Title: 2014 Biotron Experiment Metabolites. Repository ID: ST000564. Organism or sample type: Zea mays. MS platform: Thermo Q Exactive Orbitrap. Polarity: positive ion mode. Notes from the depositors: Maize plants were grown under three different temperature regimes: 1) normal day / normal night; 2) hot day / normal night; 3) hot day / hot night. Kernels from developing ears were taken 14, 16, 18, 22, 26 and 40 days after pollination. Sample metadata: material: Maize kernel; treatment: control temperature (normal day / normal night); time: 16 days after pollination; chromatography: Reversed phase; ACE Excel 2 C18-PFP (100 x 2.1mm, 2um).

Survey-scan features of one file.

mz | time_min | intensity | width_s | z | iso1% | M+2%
90.5072 | 14.57 | 8.7e4 | 1 | - | - | -
83.0529 | 14.58 | 1.6e5 | 4 | - | - | -
89.5071 | 14.60 | 3.8e5 | 1 | - | - | -
419.2762 | 14.60 | 9.9e4 | 12 | 1 | 33 | -
83.0415 | 14.62 | 1.7e5 | 4 | - | - | -
83.0693 | 14.63 | 1.9e5 | 9 | - | - | -
83.0811 | 14.63 | 1.8e5 | 5 | - | - | -
89.5072 | 14.63 | 3.9e5 | 2 | - | - | -
271.2271 | 14.63 | 1.5e5 | 5 | 1 | 23 | -
253.2159 | 14.65 | 1.1e5 | 5 | - | - | -
414.3211 | 14.65 | 8.9e4 | 11 | - | - | -
81.5211 | 14.66 | 1.9e5 | 2 | - | - | -
112.0183 | 14.66 | 6.3e5 | 103 | - | - | -
277.1798 | 14.66 | 3.6e5 | 4 | - | - | -
83.0528 | 14.66 | 1.9e5 | 9 | - | - | -
83.0409 | 14.66 | 1.9e5 | 9 | - | - | -
262.1440 | 14.66 | 1.4e5 | 4 | - | - | -
207.0806 | 14.67 | 3.8e5 | 5 | - | - | -
101.0605 | 14.67 | 9.5e4 | 3 | - | - | -
83.0808 | 14.68 | 1.8e5 | 4 | - | - | -
90.5073 | 14.69 | 1.0e5 | 8 | - | - | -
83.0816 | 14.69 | 1.6e5 | 4 | - | - | -
310.2378 | 14.70 | 1.9e5 | 5 | 1 | 17 | -
365.1362 | 14.71 | 1.7e5 | 8 | - | - | -
279.2319 | 14.72 | 2.3e5 | 6 | - | - | -
346.2711 | 14.72 | 1.2e5 | 5 | 1 | 22 | -
297.2420 | 14.73 | 1.2e6 | 5 | 1 | 20 | 2
324.2891 | 14.73 | 1.7e5 | 5 | 1 | 21 | -
447.3136 | 14.73 | 1.5e5 | 15 | - | - | -
163.0756 | 14.74 | 1.1e5 | 8 | - | - | -
89.5072 | 14.75 | 4.3e5 | 7 | - | - | -
83.0807 | 14.75 | 2.0e5 | 2 | - | - | -
449.2671 | 14.75 | 1.2e5 | 18 | - | - | -
90.5072 | 14.75 | 9.7e4 | 3 | - | - | -
443.2407 | 14.76 | 9.1e4 | 11 | - | - | -
403.2484 | 14.78 | 9.3e4 | 8 | - | - | -
123.0492 | 14.79 | 1.0e5 | 17 | - | - | -
110.5221 | 14.81 | 5.0e5 | 17 | - | - | -
429.3182 | 14.81 | 9.1e4 | 5 | 1 | 24 | -
83.0694 | 14.81 | 1.6e5 | 7 | - | - | -
90.5072 | 14.81 | 9.4e4 | 3 | - | - | -
89.5072 | 14.83 | 4.1e5 | 5 | - | - | -
81.5210 | 14.83 | 1.3e5 | 3 | - | - | -
279.1589 | 14.84 | 1.5e6 | 6 | 1 | 18 | 2
296.2587 | 14.84 | 2.3e5 | 8 | 1 | 24 | -
313.1436 | 14.85 | 2.2e5 | 5 | 1 | 22 | -
149.0234 | 14.85 | 4.8e5 | 6 | 1 | 9 | -
110.5221 | 14.86 | 4.5e5 | 2 | - | - | -
205.0862 | 14.86 | 3.1e5 | 6 | 1 | 16 | -
90.5073 | 14.88 | 9.3e4 | 5 | - | - | -
110.5221 | 14.88 | 4.7e5 | 1 | - | - | -
385.2921 | 14.89 | 1.3e5 | 5 | - | - | -
110.5221 | 14.90 | 4.7e5 | 2 | - | - | -
380.3365 | 14.90 | 1.3e5 | 5 | 1 | 22 | -
402.3573 | 14.90 | 1.1e5 | 7 | 1 | 30 | -
228.2322 | 14.91 | 1.6e5 | 7 | 1 | 21 | -
110.5190 | 14.92 | 8.7e4 | 51 | - | - | -
253.2159 | 14.92 | 1.1e5 | 6 | - | - | -
271.2271 | 14.94 | 1.7e5 | 5 | 1 | 16 | -
81.5211 | 14.94 | 1.1e5 | 4 | - | - | -
90.5073 | 14.94 | 9.9e4 | 3 | - | - | -
89.5072 | 14.94 | 4.2e5 | 1 | - | - | -
83.0815 | 14.94 | 1.9e5 | 3 | - | - | -
81.5210 | 14.95 | 1.0e5 | 4 | - | - | -
113.0171 | 14.96 | 9.8e4 | 103 | - | - | -
83.0694 | 14.97 | 2.1e5 | 11 | - | - | -
336.3260 | 14.97 | 8.7e4 | 7 | - | - | -
319.2837 | 14.97 | 1.1e5 | 5 | - | - | -
89.5072 | 14.98 | 4.5e5 | 7 | - | - | -
341.2656 | 14.98 | 2.3e5 | 4 | - | - | -
336.3106 | 14.99 | 1.9e5 | 5 | 1 | 21 | -
131.5339 | 15.01 | 7.4e5 | 248 | - | - | -
84.0450 | 15.02 | 1.4e5 | 18 | - | - | -
81.5211 | 15.04 | 9.3e4 | 5 | - | - | -
83.0814 | 15.04 | 2.0e5 | 11 | - | - | -
83.0408 | 15.05 | 2.0e5 | 3 | - | - | -
83.0528 | 15.06 | 1.8e5 | 4 | - | - | -
184.9858 | 15.08 | 1.3e5 | 209 | - | - | -
420.7639 | 15.09 | 1.8e5 | 123 | - | - | -
299.2584 | 15.09 | 1.1e5 | 14 | 1 | 24 | -
254.2480 | 15.10 | 4.4e5 | 7 | - | - | -
524.3714 | 15.10 | 1.7e5 | 8 | - | - | -
102.5359 | 15.11 | 9.1e4 | 5 | - | - | -
110.5221 | 15.11 | 5.1e5 | 12 | - | - | -
209.1903 | 15.12 | 3.0e5 | 5 | 1 | 21 | -
406.7483 | 15.13 | 1.0e5 | 93 | - | - | -
90.5073 | 15.13 | 1.0e5 | 5 | - | - | -
83.0447 | 15.13 | 9.6e4 | 4 | - | - | -
98.9847 | 15.13 | 1.5e5 | 43 | - | - | -
83.0528 | 15.14 | 2.1e5 | 8 | - | - | -
421.2658 | 15.14 | 1.1e5 | 74 | - | - | -
83.0712 | 15.14 | 9.2e4 | 3 | - | - | -
83.0773 | 15.17 | 1.0e5 | 7 | - | - | -
199.1694 | 15.20 | 4.8e5 | 5 | 1 | 13 | -
111.1173 | 15.21 | 2.5e5 | 5 | 1 | 13 | -
89.5072 | 15.21 | 3.8e5 | 2 | - | - | -
83.0807 | 15.21 | 2.0e5 | 4 | - | - | -
83.0413 | 15.23 | 2.1e5 | 19 | - | - | -
102.5359 | 15.24 | 8.7e4 | 8 | - | - | -
356.2879 | 15.25 | 9.0e4 | 6 | - | - | -
371.1829 | 15.26 | 1.1e5 | 5 | 1 | 24 | -
83.0525 | 15.26 | 1.5e5 | 3 | - | - | -
355.2839 | 15.27 | 4.1e5 | 5 | - | - | -
337.2735 | 15.27 | 1.4e5 | 5 | - | - | -
84.0450 | 15.27 | 1.2e5 | 3 | - | - | -
89.5072 | 15.29 | 4.2e5 | 4 | - | - | -
391.2510 | 15.30 | 2.0e5 | 25 | 1 | 24 | -
83.0806 | 15.30 | 1.8e5 | 2 | - | - | -
413.2326 | 15.30 | 1.5e5 | 9 | 1 | 22 | -
110.5221 | 15.31 | 5.2e5 | 26 | - | - | -
83.0522 | 15.31 | 1.2e5 | 5 | - | - | -
340.2840 | 15.31 | 9.7e4 | 5 | - | - | -
783.5726 | 15.32 | 1.7e5 | 156 | - | - | -
84.0450 | 15.32 | 1.3e5 | 5 | - | - | -
132.0354 | 15.32 | 9.1e4 | 7 | - | - | -
132.5315 | 15.35 | 3.0e5 | 249 | - | - | -
223.2057 | 15.37 | 5.8e5 | 5 | 1 | 16 | -
89.5072 | 15.39 | 3.9e5 | 4 | - | - | -
280.2637 | 15.40 | 9.0e5 | 20 | 1 | 20 | 2
90.5073 | 15.42 | 9.3e4 | 16 | - | - | -
83.0773 | 15.43 | 8.9e4 | 4 | - | - | -
337.2734 | 15.44 | 1.1e5 | 5 | 1 | 26 | -
355.2839 | 15.44 | 3.5e5 | 5 | 1 | 23 | -
89.5072 | 15.45 | 4.2e5 | 5 | - | - | -
263.2371 | 15.45 | 1.5e5 | 5 | 1 | 18 | -
84.0450 | 15.45 | 1.4e5 | 10 | - | - | -
475.3450 | 15.46 | 2.1e5 | 15 | - | - | -
782.5692 | 15.46 | 2.6e5 | 160 | - | - | -
761.5870 | 15.46 | 2.2e5 | 156 | - | - | -
565.4272 | 15.48 | 3.2e5 | 162 | - | - | -
497.3267 | 15.48 | 1.5e5 | 15 | 1 | 31 | -
90.5073 | 15.49 | 1.0e5 | 3 | - | - | -
83.0812 | 15.50 | 2.0e5 | 5 | - | - | -
89.5072 | 15.53 | 4.0e5 | 6 | - | - | -
83.0526 | 15.53 | 1.9e5 | 4 | - | - | -
102.0343 | 15.54 | 6.4e5 | 15 | - | - | -
90.5072 | 15.55 | 1.1e5 | 2 | - | - | -
83.0813 | 15.56 | 2.0e5 | 2 | - | - | -
110.5221 | 15.57 | 4.6e5 | 24 | - | - | -
274.1591 | 15.57 | 1.2e5 | 4 | 1 | 27 | -
83.0404 | 15.58 | 1.5e5 | 12 | - | - | -
83.0810 | 15.61 | 2.1e5 | 6 | - | - | -
352.3204 | 15.61 | 2.0e5 | 8 | 1 | 24 | -
132.0354 | 15.61 | 8.9e4 | 9 | - | - | -
785.5886 | 15.62 | 6.2e5 | 152 | - | - | -
374.3024 | 15.62 | 9.7e4 | 6 | 1 | 32 | -
89.5072 | 15.63 | 3.7e5 | 1 | - | - | -
89.5072 | 15.66 | 3.4e5 | 2 | - | - | -
83.0533 | 15.68 | 1.8e5 | 3 | - | - | -
89.5072 | 15.69 | 3.8e5 | 2 | - | - | -
83.0696 | 15.69 | 1.8e5 | 9 | - | - | -
407.1825 | 15.69 | 8.8e4 | 17 | 1 | 27 | -
784.5870 | 15.70 | 1.2e6 | 155 | - | - | -
685.5434 | 15.71 | 8.9e4 | 50 | - | - | -
144.1134 | 15.73 | 1.0e5 | 160 | - | - | -
98.9847 | 15.74 | 1.1e5 | 1 | - | - | -
102.0343 | 15.75 | 5.7e5 | 7 | - | - | -
89.5072 | 15.75 | 3.4e5 | 4 | - | - | -
98.9847 | 15.78 | 1.3e5 | 7 | - | - | -
84.0450 | 15.78 | 1.2e5 | 2 | - | - | -
111.0396 | 15.81 | 2.2e5 | 33 | - | - | -
544.4485 | 15.81 | 1.5e5 | 112 | - | - | -
83.0804 | 15.82 | 1.2e5 | 3 | - | - | -
112.0183 | 15.84 | 4.5e5 | 59 | - | - | -
684.5395 | 15.84 | 1.8e5 | 57 | - | - | -
554.1750 | 15.84 | 1.5e5 | 5 | 1 | 48 | 31
83.0812 | 15.86 | 2.0e5 | 6 | - | - | -
83.0423 | 15.86 | 1.5e5 | 2 | - | - | -
102.0343 | 15.87 | 5.5e5 | 32 | - | - | -
89.5071 | 15.87 | 3.6e5 | 2 | - | - | -
132.0354 | 15.87 | 9.1e4 | 2 | - | - | -
714.5508 | 15.88 | 1.1e5 | 9 | - | - | -
560.4705 | 15.89 | 1.6e5 | 104 | 1 | 36 | -
84.0450 | 15.91 | 1.4e5 | 15 | - | - | -
89.5072 | 15.92 | 3.1e5 | 3 | - | - | -
219.1746 | 15.92 | 1.3e5 | 6 | - | - | -
132.0354 | 15.92 | 9.1e4 | 3 | - | - | -
235.2057 | 15.94 | 2.4e5 | 6 | 1 | 18 | -
83.0418 | 15.94 | 1.4e5 | 2 | - | - | -
83.0524 | 15.96 | 1.3e5 | 4 | - | - | -
143.0817 | 15.96 | 2.7e5 | 213 | - | - | -
83.0418 | 15.98 | 1.4e5 | 3 | - | - | -
422.2906 | 15.98 | 1.1e5 | 5 | - | - | -
427.2459 | 15.99 | 1.4e5 | 6 | 1 | 35 | -
405.2642 | 15.99 | 9.9e4 | 5 | - | - | -
127.1121 | 16.00 | 1.1e5 | 6 | - | - | -
83.0521 | 16.01 | 1.2e5 | 2 | - | - | -
543.4439 | 16.02 | 3.7e5 | 125 | - | - | -
83.0411 | 16.03 | 2.2e5 | 19 | - | - | -
89.5072 | 16.04 | 3.1e5 | 2 | - | - | -
83.0527 | 16.05 | 1.8e5 | 3 | - | - | -
83.0805 | 16.05 | 1.5e5 | 5 | - | - | -
83.0813 | 16.06 | 2.1e5 | 14 | - | - | -
335.2579 | 16.06 | 1.2e5 | 11 | 1 | 29 | -
961.5871 | 16.06 | 4.9e5 | 11 | - | - | -
963.5910 | 16.06 | 9.3e4 | 11 | 1 | 26 | -
615.4971 | 16.07 | 9.3e5 | 11 | 1 | 47 | 11
956.6296 | 16.07 | 3.1e5 | 11 | 1 | 60 | 21
337.2735 | 16.07 | 1.3e5 | 12 | 1 | 24 | -
327.3258 | 16.07 | 1.0e5 | 62 | - | - | -
962.5918 | 16.10 | 2.8e5 | 11 | - | - | -
89.5072 | 16.11 | 3.0e5 | 3 | - | - | -
566.4297 | 16.12 | 1.3e5 | 161 | - | - | -
110.5221 | 16.13 | 3.9e5 | 12 | - | - | -
573.4894 | 16.14 | 9.2e4 | 37 | - | - | -
83.0406 | 16.18 | 1.9e5 | 2 | - | - | -
84.0449 | 16.18 | 1.2e5 | 2 | - | - | -
89.5071 | 16.19 | 3.2e5 | 5 | - | - | -
442.4077 | 16.19 | 1.3e5 | 110 | - | - | -
89.5072 | 16.21 | 2.8e5 | 1 | - | - | -
83.0536 | 16.22 | 1.8e5 | 4 | - | - | -
98.9847 | 16.24 | 1.1e5 | 37 | - | - | -
315.2529 | 16.27 | 3.8e5 | 11 | 1 | 18 | -
84.0450 | 16.27 | 1.3e5 | 5 | - | - | -
637.3037 | 16.27 | 2.9e5 | 5 | 1 | 41 | -
659.2861 | 16.27 | 9.2e4 | 5 | - | - | -
256.2633 | 16.28 | 8.8e5 | 5 | 1 | 18 | -
654.3323 | 16.29 | 2.0e5 | 5 | 1 | 38 | -
695.3601 | 16.29 | 1.2e5 | 5 | 1 | 32 | -
84.0450 | 16.31 | 1.2e5 | 2 | - | - | -
83.0448 | 16.31 | 9.4e4 | 3 | - | - | -
430.3898 | 16.33 | 1.0e5 | 7 | 1 | 35 | -
89.5072 | 16.34 | 3.0e5 | 4 | - | - | -
127.1121 | 16.34 | 1.3e5 | 6 | - | - | -
102.0344 | 16.39 | 5.0e5 | 14 | - | - | -
89.5072 | 16.39 | 2.7e5 | 1 | - | - | -
90.5073 | 16.40 | 1.0e5 | 7 | - | - | -
84.0450 | 16.41 | 1.4e5 | 9 | - | - | -
89.5071 | 16.43 | 3.1e5 | 3 | - | - | -
98.5126 | 16.45 | 3.6e5 | 25 | - | - | -
83.0814 | 16.46 | 2.0e5 | 4 | - | - | -
452.2399 | 16.49 | 2.5e5 | 85 | - | - | -
84.0449 | 16.49 | 1.2e5 | 1 | - | - | -
89.5071 | 16.49 | 2.9e5 | 3 | - | - | -
111.0396 | 16.50 | 1.9e5 | 42 | - | - | -
98.9847 | 16.51 | 1.0e5 | 6 | - | - | -
84.0450 | 16.52 | 1.3e5 | 8 | - | - | -
89.5072 | 16.54 | 2.8e5 | 2 | - | - | -
89.5072 | 16.56 | 3.3e5 | 3 | - | - | -
83.0526 | 16.56 | 1.9e5 | 7 | - | - | -
83.0410 | 16.58 | 2.2e5 | 5 | - | - | -
83.0809 | 16.60 | 2.3e5 | 8 | - | - | -
397.3831 | 16.61 | 1.4e5 | 8 | - | - | -
110.5221 | 16.62 | 4.0e5 | 52 | - | - | -
83.0814 | 16.62 | 2.3e5 | 5 | - | - | -
102.0344 | 16.63 | 4.6e5 | 2 | - | - | -
185.0922 | 16.63 | 2.1e5 | 215 | - | - | -
98.9848 | 16.63 | 1.0e5 | 5 | - | - | -
83.0529 | 16.64 | 2.6e5 | 5 | - | - | -
84.0450 | 16.64 | 1.3e5 | 2 | - | - | -
83.0816 | 16.65 | 2.1e5 | 1 | - | - | -
83.0413 | 16.65 | 2.3e5 | 3 | - | - | -
84.0449 | 16.68 | 1.6e5 | 2 | - | - | -
806.5662 | 16.70 | 2.2e5 | 142 | - | - | -
84.0449 | 16.70 | 1.4e5 | 2 | - | - | -
89.5072 | 16.71 | 3.1e5 | 7 | - | - | -
98.9847 | 16.71 | 9.9e4 | 7 | - | - | -
815.6371 | 16.71 | 1.1e5 | 117 | - | - | -
145.9857 | 16.74 | 9.8e4 | 23 | - | - | -
83.0410 | 16.75 | 2.6e5 | 2 | - | - | -
83.0813 | 16.75 | 1.4e5 | 1 | - | - | -
83.0774 | 16.75 | 9.3e4 | 3 | - | - | -
768.5907 | 16.76 | 1.4e5 | 120 | - | - | -
813.6201 | 16.76 | 1.3e5 | 143 | - | - | -
102.0343 | 16.76 | 4.9e5 | 8 | - | - | -
810.5954 | 16.76 | 3.8e5 | 116 | - | - | -
83.0416 | 16.76 | 2.4e5 | 2 | - | - | -
83.0811 | 16.77 | 2.9e5 | 1 | - | - | -
84.0450 | 16.77 | 1.6e5 | 5 | - | - | -
83.0409 | 16.78 | 3.0e5 | 4 | - | - | -
800.6174 | 16.78 | 1.6e5 | 129 | - | - | -
146.9804 | 16.80 | 9.8e5 | 36 | - | - | -
101.0453 | 16.80 | 1.3e5 | 7 | - | - | -
89.5071 | 16.81 | 2.6e5 | 4 | - | - | -
746.6056 | 16.81 | 1.4e5 | 52 | - | - | -
102.0344 | 16.81 | 4.5e5 | 5 | - | - | -
84.0450 | 16.81 | 1.7e5 | 1 | - | - | -
83.0527 | 16.82 | 2.5e5 | 6 | - | - | -
119.0819 | 16.82 | 1.7e5 | 24 | - | - | -
811.6676 | 16.84 | 9.0e4 | 27 | - | - | -
809.5853 | 16.84 | 8.2e5 | 128 | - | - | -
760.5805 | 16.84 | 7.5e5 | 155 | - | - | -
743.5773 | 16.84 | 2.3e5 | 95 | - | - | -
812.6163 | 16.84 | 2.2e5 | 144 | - | - | -
101.0988 | 16.84 | 1.3e5 | 6 | - | - | -
807.5721 | 16.84 | 1.3e5 | 57 | - | - | -
207.1243 | 16.85 | 1.2e5 | 128 | - | - | -
83.0524 | 16.85 | 2.3e5 | 2 | - | - | -
628.1959 | 16.85 | 9.7e4 | 3 | 1 | 64 | 43
83.0771 | 16.86 | 1.2e5 | 4 | - | - | -
83.0813 | 16.86 | 3.1e5 | 5 | - | - | -
130.5336 | 16.86 | 2.7e5 | 27 | - | - | -
89.5071 | 16.88 | 2.8e5 | 2 | - | - | -
774.5944 | 16.88 | 1.3e5 | 63 | - | - | -
102.0666 | 16.88 | 3.3e5 | 21 | - | - | -
104.1076 | 16.89 | 8.5e5 | 27 | - | - | -
139.0980 | 16.91 | 8.8e4 | 29 | - | - | -
101.0687 | 16.91 | 1.7e5 | 13 | - | - | -
798.5991 | 16.91 | 1.3e5 | 46 | - | - | -
813.6848 | 16.91 | 1.2e5 | 65 | - | - | -
773.5887 | 16.92 | 3.2e5 | 109 | - | - | -
83.0411 | 16.92 | 3.2e5 | 7 | - | - | -
794.5668 | 16.92 | 1.8e5 | 53 | - | - | -
101.0605 | 16.92 | 1.3e5 | 21 | - | - | -
102.0344 | 16.92 | 4.7e5 | 8 | - | - | -
226.9514 | 16.93 | 2.1e5 | 27 | - | - | -
94.0657 | 16.93 | 1.6e5 | 118 | - | - | -
137.1076 | 16.93 | 1.3e5 | 30 | - | - | -
166.1088 | 16.93 | 1.1e5 | 23 | - | - | -
83.0815 | 16.94 | 2.9e5 | 1 | - | - | -
212.1185 | 16.94 | 2.7e5 | 121 | - | - | -
547.4135 | 16.94 | 9.2e4 | 7 | - | - | -
100.1127 | 16.94 | 8.7e4 | 36 | - | - | -
130.0977 | 16.95 | 1.2e5 | 25 | - | - | -
764.5558 | 16.95 | 9.8e4 | 55 | - | - | -
780.5533 | 16.96 | 7.4e5 | 142 | 1 | 52 | -
789.6138 | 16.96 | 4.0e5 | 138 | - | - | -
489.3606 | 16.96 | 3.2e5 | 8 | 1 | 33 | -
89.5072 | 16.96 | 2.6e5 | 2 | - | - | -
511.3422 | 16.96 | 2.3e5 | 8 | 1 | 39 | -
816.6203 | 16.96 | 1.7e5 | 25 | - | - | -
876.5686 | 16.96 | 1.5e5 | 22 | 1 | 49 | -
811.6042 | 16.96 | 1.4e5 | 50 | - | - | -
834.5988 | 16.96 | 1.0e5 | 66 | - | - | -
247.1665 | 16.96 | 6.7e5 | 97 | - | - | -
123.0919 | 16.96 | 3.4e5 | 118 | - | - | -
83.0693 | 16.96 | 3.1e5 | 13 | - | - | -
132.0034 | 16.96 | 3.1e5 | 22 | - | - | -
72.0816 | 16.96 | 1.7e5 | 22 | - | - | -
83.0401 | 16.96 | 1.2e5 | 2 | - | - | -
83.0445 | 16.96 | 1.2e5 | 3 | - | - | -
83.0454 | 16.97 | 1.2e5 | 7 | - | - | -
82.0273 | 16.97 | 1.1e5 | 29 | - | - | -
165.1138 | 16.97 | 4.5e5 | 88 | 1 | 11 | -
83.0774 | 16.97 | 1.1e5 | 5 | - | - | -
84.0450 | 16.98 | 1.5e5 | 2 | - | - | -
164.1184 | 16.98 | 9.8e4 | 30 | - | - | -
742.5734 | 16.98 | 4.8e5 | 109 | - | - | -
110.0717 | 16.98 | 4.6e5 | 130 | - | - | -
74.0972 | 16.98 | 2.9e5 | 25 | 1 | 5 | -
248.1701 | 16.98 | 1.0e5 | 29 | - | - | -
86.0971 | 16.98 | 9.0e4 | 5 | - | - | -
772.5845 | 16.99 | 6.5e5 | 117 | - | - | -
744.5876 | 16.99 | 2.3e5 | 95 | 1 | 46 | -
115.0870 | 16.99 | 1.9e5 | 65 | - | - | -
125.1076 | 16.99 | 9.3e4 | 37 | - | - | -
844.6537 | 16.99 | 3.6e5 | 25 | 1 | 53 | 19
770.6063 | 16.99 | 1.1e5 | 30 | 1 | 54 | -
111.0921 | 17.00 | 5.4e5 | 87 | - | - | -
224.0117 | 17.00 | 1.2e5 | 25 | - | - | -
129.1025 | 17.00 | 1.1e5 | 41 | - | - | -
84.0580 | 17.01 | 5.2e5 | 98 | - | - | -
102.0686 | 17.01 | 2.5e5 | 23 | - | - | -
85.0768 | 17.02 | 6.1e5 | 1 | - | - | -
114.0918 | 17.02 | 5.2e5 | 34 | - | - | -
126.1029 | 17.02 | 2.9e5 | 22 | - | - | -
112.0876 | 17.02 | 2.1e5 | 2 | - | - | -
87.0561 | 17.02 | 1.6e5 | 2 | - | - | -
131.0817 | 17.02 | 9.0e4 | 1 | - | - | -
98.0719 | 17.02 | 1.5e6 | 4 | 1 | 4 | -
100.0400 | 17.02 | 1.1e6 | 3 | - | - | -
117.0664 | 17.02 | 1.1e6 | 2 | - | - | -
136.0870 | 17.02 | 8.8e5 | 6 | 1 | 9 | -
160.0746 | 17.02 | 3.7e5 | 3 | - | - | -
138.1028 | 17.02 | 3.1e5 | 4 | - | - | -
139.0742 | 17.02 | 2.8e5 | 2 | - | - | -
154.0977 | 17.02 | 2.7e5 | 4 | 1 | 4 | -
178.0850 | 17.02 | 2.3e5 | 4 | - | - | -
86.0608 | 17.02 | 2.3e5 | 5 | - | - | -
162.0901 | 17.02 | 2.3e5 | 5 | - | - | -
181.1086 | 17.02 | 2.2e5 | 2 | - | - | -
147.0668 | 17.02 | 2.0e5 | 2 | - | - | -
127.0869 | 17.02 | 1.5e5 | 34 | - | - | -
125.0844 | 17.02 | 1.4e5 | 1 | - | - | -
76.0401 | 17.02 | 1.2e5 | 3 | - | - | -
177.1135 | 17.02 | 1.1e5 | 2 | - | - | -
85.0531 | 17.02 | 1.0e5 | 6 | - | - | -
118.0504 | 17.02 | 9.0e4 | 4 | - | - | -
148.0872 | 17.03 | 9.5e5 | 8 | - | - | -
134.0673 | 17.03 | 1.8e5 | 1 | - | - | -
165.0773 | 17.03 | 1.6e5 | 5 | - | - | -
150.1028 | 17.03 | 1.4e5 | 13 | - | - | -
110.0844 | 17.03 | 1.2e5 | 2 | - | - | -
188.0931 | 17.03 | 9.2e4 | 5 | - | - | -
97.0766 | 17.03 | 9.7e5 | 23 | 1 | 6 | 8
74.0609 | 17.03 | 6.8e5 | 4 | - | - | -
194.1166 | 17.03 | 3.0e5 | 5 | - | - | -
141.0660 | 17.03 | 1.9e5 | 6 | 1 | 7 | -
149.0947 | 17.04 | 1.5e6 | 12 | - | - | -
123.0558 | 17.04 | 1.3e6 | 4 | 1 | 6 | -
165.0899 | 17.04 | 9.5e5 | 5 | 1 | 8 | -
136.0509 | 17.04 | 5.8e5 | 4 | 1 | 7 | -
233.1271 | 17.04 | 1.8e5 | 4 | - | - | -
167.1052 | 17.04 | 1.5e5 | 3 | - | - | -
93.0454 | 17.04 | 1.1e5 | 2 | - | - | -
164.0822 | 17.04 | 1.1e5 | 4 | - | - | -
97.0529 | 17.04 | 4.2e5 | 3 | - | - | -
80.0503 | 17.04 | 2.9e5 | 7 | - | - | -
164.1058 | 17.04 | 2.6e5 | 4 | 1 | 6 | -
136.0744 | 17.04 | 1.3e5 | 3 | - | - | -
